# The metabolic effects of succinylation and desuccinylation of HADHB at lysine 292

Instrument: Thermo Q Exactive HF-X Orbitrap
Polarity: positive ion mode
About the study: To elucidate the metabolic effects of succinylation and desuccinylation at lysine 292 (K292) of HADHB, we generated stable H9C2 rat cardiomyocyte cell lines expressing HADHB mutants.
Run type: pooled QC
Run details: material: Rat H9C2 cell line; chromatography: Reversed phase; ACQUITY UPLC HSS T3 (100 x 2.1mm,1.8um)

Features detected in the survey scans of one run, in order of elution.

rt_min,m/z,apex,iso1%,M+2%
2.97,549.731,2.4e6,-,-
2.97,406.747,1.7e6,-,-
2.97,618.573,1.7e6,-,-
2.97,405.252,1.4e6,-,-
2.97,427.233,1.2e6,-,-
2.97,298.920,9.8e5,-,-
2.97,271.077,9.5e5,-,-
2.97,240.123,9.5e5,-,-
2.97,129.055,9.0e5,-,-
2.97,124.059,7.2e5,-,-
2.98,618.077,8.0e6,-,-
2.98,618.201,7.9e6,-,-
2.98,404.585,4.1e6,73,-
2.98,408.883,1.1e6,-,-
2.99,706.516,2.4e6,-,-
2.99,606.370,2.3e6,65,-
2.99,388.985,9.7e5,-,-
2.99,306.913,9.5e5,-,-
2.99,757.918,9.2e5,-,-
2.99,398.222,9.1e5,-,-
3.00,393.210,1.0e7,19,-
3.00,617.822,6.8e6,9,-
3.00,409.184,4.5e6,20,-
3.00,706.225,3.6e6,-,-
3.00,706.368,2.3e6,-,-
3.00,144.175,1.7e6,-,-
3.00,647.014,1.2e6,126,-
3.00,823.765,1.2e6,-,-
3.00,549.959,1.2e6,-,-
3.00,307.164,1.1e6,-,-
3.00,370.200,8.7e5,-,-
3.00,611.183,8.5e5,-,-
3.00,727.358,8.2e5,-,-
3.02,617.946,1.0e7,-,-
3.02,549.620,3.5e6,-,-
3.02,618.449,2.7e6,-,-
3.02,453.260,1.6e6,-,-
3.02,366.893,1.5e6,80,-
3.02,388.734,1.3e6,-,-
3.02,493.263,1.1e6,50,-
